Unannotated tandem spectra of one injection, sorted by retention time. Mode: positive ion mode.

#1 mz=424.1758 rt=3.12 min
182.091:999 228.097:771 424.172:455 229.099:162 154.059:154 183.091:102 157.057:82 111.055:73 184.096:50 378.165:40 200.068:39

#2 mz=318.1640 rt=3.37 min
233.069:999

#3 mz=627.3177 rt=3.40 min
627.321:999 624.036:533 625.043:135 569.316:110 103.039:72 623.034:72 560.021:50

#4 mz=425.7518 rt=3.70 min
133.084:999 89.059:643 177.110:596 144.075:234 221.137:162 102.067:111 124.079:105 175.099:80 134.087:72 80.054:62 131.068:58 233.068:58 146.091:55 155.096:53

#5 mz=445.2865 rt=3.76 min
133.084:999 89.058:871 177.110:499 102.066:180 144.075:179 124.079:156 221.137:136 131.068:74 166.089:73 80.054:69 134.088:62 178.114:56 277.094:50 425.218:48

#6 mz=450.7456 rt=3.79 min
450.741:999 89.058:718 177.111:590 133.084:402 447.743:298 144.075:226 103.036:176 131.071:176

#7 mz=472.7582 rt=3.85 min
472.757:999 133.085:912 89.058:651 177.110:384 124.081:174 73.026:145 134.087:123 393.204:96 199.121:94 155.100:86

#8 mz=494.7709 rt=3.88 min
494.771:999 133.084:243 177.110:192 89.058:185 144.075:99 166.088:53 491.765:48 221.137:44 134.088:28 492.271:27 178.116:27 419.223:26 391.192:18 479.241:18

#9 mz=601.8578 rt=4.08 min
133.084:999 89.058:659 177.110:584 144.075:354 166.089:238 221.137:154 124.079:108 155.098:95 188.103:72 80.053:69 146.092:65 131.069:63 178.112:62 265.163:57

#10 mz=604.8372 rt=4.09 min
604.836:999 133.084:186 177.110:156 89.059:147 144.075:137 166.088:97 221.138:59 601.826:36 146.091:30 175.095:27 188.102:27 602.333:21 595.321:20 102.067:20

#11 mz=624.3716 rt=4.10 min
622.029:999 540.005:127 133.084:93 89.058:57 177.110:53 477.988:49 558.016:43 475.993:35

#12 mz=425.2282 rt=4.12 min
89.059:999 423.220:675 133.083:634 144.076:568 177.111:492 425.226:436 183.080:302 233.065:270 277.095:266 117.092:207

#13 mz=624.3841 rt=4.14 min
622.039:999 540.015:102 477.997:40 558.026:37

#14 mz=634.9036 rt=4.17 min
448.266:999 465.293:768 449.267:272 466.294:205 361.195:155 214.120:145 89.061:69 100.077:67 362.198:66 127.052:60 102.069:51 465.239:51 133.087:45 87.043:39

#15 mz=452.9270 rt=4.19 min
133.084:999 89.058:613 177.113:505 144.075:317 131.068:215 124.080:195

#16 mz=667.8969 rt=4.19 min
133.084:999 89.059:821 177.110:625 622.027:352 124.079:265 166.089:264 144.076:164 155.099:148 540.010:147 188.101:141 623.040:139 102.066:136 80.053:134 210.114:115

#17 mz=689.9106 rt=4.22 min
133.084:999 89.059:648 177.111:381 144.075:236 124.079:210 102.067:198 221.136:146 166.087:142 175.093:122 90.061:120 131.068:105 188.101:96 87.045:88 254.141:77

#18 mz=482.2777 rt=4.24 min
133.085:999 89.059:865 177.111:783 144.075:511 166.089:386 221.137:293 149.091:184 102.066:179 174.069:154 132.986:148 117.089:145 188.106:142 196.084:128 161.063:117

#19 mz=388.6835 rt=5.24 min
98.005:999 127.048:743 140.052:510 116.015:439 214.117:220 91.053:197 361.190:196 197.091:171 100.074:163 171.094:158 131.083:158 117.068:136 303.116:125 159.020:108

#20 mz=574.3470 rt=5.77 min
311.125:999 289.142:230 142.935:189 120.955:149 312.127:107 329.138:46 133.084:39 259.204:38 313.128:35

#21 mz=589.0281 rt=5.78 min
311.124:999 289.143:847 120.955:491 290.147:157 142.937:143 558.019:98 136.920:88 323.117:76 259.205:70 89.060:58 190.951:56 154.934:53 274.879:52 443.061:50

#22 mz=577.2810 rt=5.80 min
311.125:999 142.937:194 312.129:157 313.126:32 329.135:32

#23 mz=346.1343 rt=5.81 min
136.920:999 154.930:498 172.942:219 305.109:73 138.916:57 341.128:39 190.953:36 261.171:34 156.928:32 323.115:31

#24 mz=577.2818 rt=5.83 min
311.125:999 142.937:230 312.127:156 313.124:53 329.136:49

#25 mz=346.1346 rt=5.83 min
136.920:999 154.930:649 172.941:193 190.952:97 305.108:79 323.120:66 138.919:66 341.133:50 225.150:47 120.924:34

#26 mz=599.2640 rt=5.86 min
311.125:999 142.936:230 312.128:175 313.123:118 599.263:46 329.135:38

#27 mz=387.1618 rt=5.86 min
136.920:999 154.931:377 172.940:229 323.118:203 305.108:158 341.128:152 190.951:85 138.916:61 225.152:59 272.837:49 243.161:42 306.111:41 192.876:36 359.141:35

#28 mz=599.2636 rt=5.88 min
311.125:999 142.937:195 312.129:169 313.122:122 599.267:61

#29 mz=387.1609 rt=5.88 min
136.920:999 154.931:512 305.107:358 341.130:259 172.942:250 323.117:231 192.877:62 243.160:60 138.919:57 324.122:51 272.838:51 210.888:49 359.137:45 158.901:44

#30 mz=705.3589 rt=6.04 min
705.357:999 625.392:235 626.401:163 644.011:145 563.363:75 687.347:65 689.344:39 133.087:37 507.187:37 625.323:36 323.169:34

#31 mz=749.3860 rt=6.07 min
749.388:999 669.420:118 733.397:88 731.375:78 607.377:48 730.423:47 129.052:37 169.024:36 670.437:36 729.404:36

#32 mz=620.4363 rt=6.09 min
540.007:999 477.989:352 558.017:292 133.085:282 475.993:211 393.969:188 415.973:151 413.974:150 455.989:141 541.009:135 89.058:133 177.110:105 331.954:87 289.940:68

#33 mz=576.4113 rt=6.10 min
493.313:999 133.084:862 177.111:514 89.058:376 494.320:330 175.095:103 131.068:98 297.170:95 265.163:75 134.085:74 460.098:69 444.105:68 84.078:64 233.186:64

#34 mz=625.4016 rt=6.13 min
622.037:999 625.402:608 623.040:253 540.014:128 477.996:54 393.974:38 558.026:37 455.993:33

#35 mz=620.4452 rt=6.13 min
540.014:999 477.996:374 133.086:281 558.023:266 393.976:203 476.001:199 177.113:173 89.060:166 413.983:149 331.957:141 415.979:141 455.993:131 537.344:115 541.016:107

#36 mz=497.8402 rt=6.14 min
133.090:999 89.062:732 147.085:443 177.118:412 437.255:401 481.284:365 349.198:309 495.277:299 393.227:291 305.170:225 191.113:224 144.082:177 451.250:169 173.102:155

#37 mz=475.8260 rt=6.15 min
133.091:999 89.062:789 147.086:623 437.255:542 305.169:366 177.118:350 393.228:348 191.114:347 349.199:316 451.251:277 261.142:187 173.103:173 259.217:154 144.082:136

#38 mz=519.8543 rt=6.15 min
133.090:999 89.063:593 177.119:478 481.283:387 147.085:356 437.255:294 393.227:225 349.199:222 495.279:190 144.082:179 191.114:146 305.170:140 221.147:118 259.215:110

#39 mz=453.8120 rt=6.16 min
133.091:999 147.086:867 89.062:666 393.227:477 191.114:452 305.169:395 451.248:332 177.120:331 437.255:323 349.199:300 261.142:243 173.104:197 407.221:176 259.217:139

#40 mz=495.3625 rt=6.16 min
133.091:999 89.063:718 177.119:421 481.284:414 147.086:379 437.256:365 393.227:269 349.198:210 305.170:188 191.114:173 144.082:157 451.250:154 261.141:115 259.218:110

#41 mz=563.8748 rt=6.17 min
133.088:999 89.061:719 177.116:512 525.304:312 147.084:241 481.275:239 144.080:231 437.249:189 166.094:169 393.222:163 221.143:161 191.111:130 539.298:122 102.069:120

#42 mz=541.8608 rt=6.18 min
133.089:999 89.061:552 177.116:509 525.304:291 481.275:251 147.084:240 144.080:195 393.220:183 437.249:168 539.298:137 221.144:126 102.069:125 495.272:122 124.083:121

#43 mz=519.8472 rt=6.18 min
133.089:999 89.061:734 177.116:424 481.278:345 147.084:315 437.251:240 144.080:221 191.112:197 393.219:186 349.194:182 495.272:148 451.242:124 102.069:114 166.094:113

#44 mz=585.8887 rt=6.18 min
133.088:999 89.061:600 177.116:504 144.080:282 525.304:238 569.330:235 221.143:218 166.094:200 481.277:193 147.083:188 437.249:151 583.326:136 102.070:120 393.219:112

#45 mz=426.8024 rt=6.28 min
328.179:999 284.188:961 310.168:891 266.177:840 302.199:704 90.053:690 241.148:233 329.182:211 346.191:176 259.158:171 243.163:159 311.169:155 285.189:149 223.136:145

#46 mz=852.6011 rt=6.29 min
757.472:999 758.476:405 581.383:221 752.517:205 316.185:137 753.518:116 582.387:80 133.085:67 759.474:61 735.489:56 177.111:51 328.179:49 277.214:46 310.165:40

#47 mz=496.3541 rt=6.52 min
184.077:999 104.108:189 233.196:175 133.088:144 125.002:129 493.324:127 496.357:123 121.067:123 89.061:91 177.114:85 407.211:77 494.328:77 86.096:75 124.084:70

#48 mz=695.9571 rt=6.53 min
133.088:999 277.223:714 233.195:658 177.116:575 89.062:487 407.215:351 144.080:347 166.094:331 121.066:295 221.145:279 165.094:256 451.241:251 188.107:218 234.200:177

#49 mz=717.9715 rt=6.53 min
133.088:999 714.469:701 233.196:659 177.115:650 277.223:593 89.061:430 715.475:374 144.079:345 221.143:276 121.067:274 165.094:245 147.083:226 407.215:222 451.243:211

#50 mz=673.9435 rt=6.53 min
133.088:999 233.195:647 277.222:618 177.115:583 89.061:510 670.441:383 165.094:295 121.067:252 407.214:250 144.079:240 451.242:205 147.082:183 166.095:180 188.107:177

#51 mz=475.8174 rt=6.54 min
121.066:999 233.195:937 133.088:848 89.061:616 177.116:614 165.094:484 277.223:475 451.243:421 407.215:379 147.083:315 363.188:231 144.079:157 149.098:155 452.247:148

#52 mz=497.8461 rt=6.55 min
121.070:999 133.092:771 233.202:742 89.064:669 177.121:398 277.231:379 165.099:351 147.087:303 407.227:292 451.256:257 495.285:174 363.198:161 149.103:141 234.206:130

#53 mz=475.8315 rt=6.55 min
121.070:999 133.092:637 233.202:532 89.064:518 165.099:254 147.087:242 277.231:239 177.121:208 451.256:173 407.226:165 93.074:120 102.072:118 149.103:100 234.205:97

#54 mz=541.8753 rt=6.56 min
133.092:999 121.070:986 233.202:786 89.064:786 277.231:417 177.121:413 165.099:347 147.087:311 124.087:240 102.072:239 407.227:193 539.379:179 451.256:170 538.372:140

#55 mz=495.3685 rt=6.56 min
493.341:999 121.070:231 233.202:140 89.064:131 133.092:126 147.087:65 177.122:59 277.231:53 165.099:46 407.225:41 451.254:37 93.073:35

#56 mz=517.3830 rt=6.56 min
233.202:999 121.070:682 277.231:679 133.092:535 165.099:437 89.063:386 147.087:286 177.121:210 234.205:150 278.235:129 209.128:125 149.103:102 163.119:77 403.254:72

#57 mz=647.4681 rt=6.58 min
277.228:999 233.200:968 133.091:764 89.063:445 165.097:316 121.069:313 177.120:285 147.086:261 278.232:206 234.203:174 149.102:115 209.126:100 259.217:91 321.257:84

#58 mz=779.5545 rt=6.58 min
277.228:999 133.091:939 233.200:753 89.063:462 177.119:410 165.097:233 278.232:202 147.086:192 121.069:185 234.203:131 259.217:126 321.257:124 131.075:123 175.103:117

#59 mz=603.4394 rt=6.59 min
233.200:999 277.228:936 133.091:678 89.063:417 121.069:373 165.097:354 147.086:264 177.119:237 278.232:191 234.203:179 149.102:108 209.126:106 259.217:71 321.256:66

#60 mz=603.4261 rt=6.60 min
233.195:999 277.222:898 133.088:675 89.061:457 121.066:387 165.094:359 147.083:274 177.116:230 278.225:186 234.198:184 149.098:121 209.121:106 259.211:67 321.250:65

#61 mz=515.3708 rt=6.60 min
233.195:999 277.222:627 121.066:617 133.088:455 165.094:429 89.061:374 147.083:292 234.198:180 278.226:132 177.117:128 209.121:120 149.098:104 403.242:62 122.070:58

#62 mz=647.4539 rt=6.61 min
233.195:999 277.222:995 133.088:739 89.061:477 121.066:347 165.094:319 177.115:279 147.083:270 278.226:196 234.198:175 149.098:112 209.121:96 259.211:86 87.045:79

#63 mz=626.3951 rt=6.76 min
626.395:999 623.032:570 624.034:133 541.007:68 622.029:29 542.011:27 559.023:20 540.008:20 393.975:18 477.002:17

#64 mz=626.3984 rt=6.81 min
623.032:999 626.396:849 624.036:299 541.011:93 478.990:56 559.015:48 622.032:35 542.010:33

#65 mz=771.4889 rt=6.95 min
771.488:999 768.536:10 133.089:7 293.237:7 292.229:6 344.217:5

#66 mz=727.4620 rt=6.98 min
727.462:999 344.217:28 133.083:12 128.952:10

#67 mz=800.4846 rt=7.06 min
800.486:999 128.948:31 133.083:31

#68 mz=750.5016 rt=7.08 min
750.500:999 233.188:950 87.042:907 277.216:850 278.216:344 165.088:217 219.123:190 131.071:189 147.078:166 133.084:165 209.116:135 89.057:117 235.133:117 128.952:106

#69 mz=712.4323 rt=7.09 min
712.434:999 133.084:15 709.486:15

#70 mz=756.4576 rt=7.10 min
756.457:999 128.953:181 753.524:133 278.214:116

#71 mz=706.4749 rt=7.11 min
87.043:999 706.478:947 233.187:778 277.215:757 133.085:595 147.079:337 165.090:308 121.063:229 278.216:224 321.235:197 131.069:193 219.119:172 691.459:168 231.175:166

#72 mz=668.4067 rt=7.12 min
668.406:999 133.081:16 177.110:16

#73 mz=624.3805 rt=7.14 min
622.029:999 624.380:131 540.006:115 477.989:43 558.016:40

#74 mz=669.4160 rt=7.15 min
669.418:999 667.401:302

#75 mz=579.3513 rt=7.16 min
579.351:999 233.188:7 277.213:7 177.110:6 133.085:5

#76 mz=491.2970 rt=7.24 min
491.298:999 153.052:28 379.167:16 156.074:14 228.092:12

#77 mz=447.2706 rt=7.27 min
447.272:999 335.142:33 128.953:14 154.058:14 336.145:11 121.062:9 213.073:8

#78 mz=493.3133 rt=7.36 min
493.311:999 413.323:108 128.952:62

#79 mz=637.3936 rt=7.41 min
637.394:999 101.058:24 128.949:15

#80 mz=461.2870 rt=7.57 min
461.287:999 225.042:479 281.051:466 299.061:465 223.062:445 207.032:266 355.068:146 285.004:103 266.998:98 226.044:93 208.027:79 282.051:78 300.062:74 149.042:72

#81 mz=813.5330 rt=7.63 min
813.536:999

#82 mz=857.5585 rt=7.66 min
857.561:999 854.612:19 89.058:18 133.085:17 372.242:10 334.278:8 178.113:8

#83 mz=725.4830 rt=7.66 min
725.483:999 372.247:16 194.117:9 128.949:9

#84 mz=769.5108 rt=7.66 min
769.509:999 372.247:23 133.082:12

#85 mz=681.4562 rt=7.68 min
681.457:999 221.153:9

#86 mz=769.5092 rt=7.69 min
769.510:999 766.562:10 133.087:6 333.274:5

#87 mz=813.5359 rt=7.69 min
813.534:999 810.566:57 133.083:38 89.060:35 809.554:31

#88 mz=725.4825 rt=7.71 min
725.482:999 722.523:7

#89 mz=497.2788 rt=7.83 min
497.281:999 441.219:301 494.312:177 442.219:149 128.951:92 495.325:53 121.064:50

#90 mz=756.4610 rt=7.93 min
756.465:999 89.058:78 128.951:61 264.923:55 133.084:53

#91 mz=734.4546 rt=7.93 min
734.449:999 89.057:52

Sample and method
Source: Homo sapiens
Instrument: maXis
Preparation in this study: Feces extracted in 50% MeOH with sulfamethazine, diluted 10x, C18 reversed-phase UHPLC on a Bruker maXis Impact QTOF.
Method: C18 RP-UHPLC, Bruker maXis Impact
Clinical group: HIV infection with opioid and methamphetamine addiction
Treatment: no buffer
Extract: 50% methanol
Material: feces
Dataset: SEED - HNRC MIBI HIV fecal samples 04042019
